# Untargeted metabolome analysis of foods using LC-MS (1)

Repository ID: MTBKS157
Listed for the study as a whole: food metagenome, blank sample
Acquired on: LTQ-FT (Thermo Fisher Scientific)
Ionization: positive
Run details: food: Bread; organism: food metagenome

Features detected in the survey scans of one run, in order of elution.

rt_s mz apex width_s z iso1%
5522 952.571 8.2e3 27 - -
5525 816.570 1.6e4 376 - -
5525 750.200 1.0e4 200 - -
5525 561.192 1.0e4 76 - -
5525 860.553 9.0e3 19 - -
5529 1015.875 7.9e3 21 1 100
5532 482.324 2.4e4 52 1 28
5532 810.512 9.6e3 133 - -
5536 1006.634 4.0e4 32 1 64
5536 953.587 3.5e4 35 1 54
5536 935.576 1.8e4 38 1 64
5536 1011.583 1.4e4 38 - -
5536 853.486 1.2e4 23 - -
5536 1001.667 1.0e4 48 - -
5536 774.520 7.8e3 35 - -
5544 836.532 9.8e3 59 - -
5546 613.483 2.0e4 28 1 48
5546 754.575 1.5e4 442 - -
5546 494.332 8.9e3 26 - -
5549 937.590 5.5e4 32 1 57
5549 775.536 3.7e4 32 1 50
5549 990.639 1.3e4 22 1 79
5549 1124.103 8.1e3 36 - -
5552 517.715 1.2e4 28 - -
5552 995.598 1.1e4 33 - -
5552 859.534 9.1e3 25 - -
5555 490.336 1.3e4 25 - -
5558 732.551 1.3e4 451 - -
5558 876.563 9.1e3 45 - -
5561 1027.685 1.9e4 67 1 56
5561 718.534 1.7e4 461 - -
5561 804.484 1.1e4 109 1 63
5561 672.413 7.8e3 59 - -
5564 765.471 1.3e4 183 - -
5564 962.239 1.3e4 125 - -
5568 744.554 4.0e4 516 - -
5568 964.819 1.2e4 112 - -
5568 695.502 1.1e4 87 - -
5572 886.552 1.5e4 401 - -
5572 476.277 1.1e4 125 - -
5572 804.472 8.6e3 47 - -
5575 763.532 4.4e4 509 - -
5575 774.526 8.6e3 44 - -
5577 468.308 1.3e4 41 - -
5583 730.618 1.6e4 469 - -
5587 456.311 1.7e4 27 - -
5587 1308.880 1.1e4 43 - -
5587 510.348 9.3e3 81 - -
5595 1306.894 2.0e4 28 - -
5595 1059.681 1.7e4 22 1 89
5595 1054.729 1.5e4 23 - -
5595 339.289 1.4e4 25 - -
5595 501.343 1.3e4 21 - -
5595 589.409 1.3e4 28 - -
5595 1308.898 1.0e4 73 - -
5599 357.300 1.0e5 28 1 20
5599 541.335 5.0e4 28 1 24
5599 519.354 4.0e4 25 - -
5599 550.396 2.7e4 25 - -
5599 557.310 1.4e4 25 - -
5602 494.325 4.0e4 53 1 29
5606 766.532 1.8e4 41 1 47
5606 896.531 1.6e4 47 1 50
5606 614.738 1.1e4 96 - -
5606 720.561 8.2e3 40 - -
5608 279.159 1.4e4 53 - -
5608 1004.622 1.3e4 54 1 58
5608 1016.858 9.3e3 19 - -
5608 716.444 8.0e3 22 - -
5611 561.191 8.4e3 31 - -
5618 382.295 1.0e4 16 - -
5618 1223.935 8.3e3 123 - -
5618 773.594 7.9e3 56 - -
5622 390.321 1.9e4 44 - -
5622 414.322 1.8e4 27 1 28
5622 373.296 1.7e4 14 - -
5622 355.285 1.1e4 58 - -
5625 838.560 1.0e5 501 1 52
5625 791.553 2.8e4 448 1 25
5625 770.577 9.0e3 33 - -
5628 722.504 1.9e4 43 1 44
5628 953.587 1.6e4 109 1 64
5628 443.316 1.6e4 20 - -
5628 719.538 7.9e3 106 - -
5631 815.563 4.4e4 484 - -
5631 870.471 9.3e3 59 - -
5631 1124.108 8.1e3 75 - -
5639 762.529 1.0e5 517 - -
5639 279.232 7.1e4 49 1 20
5639 593.477 4.2e4 23 1 38
5639 338.269 3.5e4 43 - -
5639 575.466 1.8e4 19 - -
5639 876.566 9.5e3 112 - -
5639 747.087 8.7e3 232 - -
5642 750.568 4.6e4 485 1 44
5642 609.527 1.2e4 46 - -
5642 725.559 1.1e4 242 1 58
5642 1008.640 8.0e3 35 - -
5645 814.560 8.4e4 509 - -
5645 775.405 8.9e3 36 - -
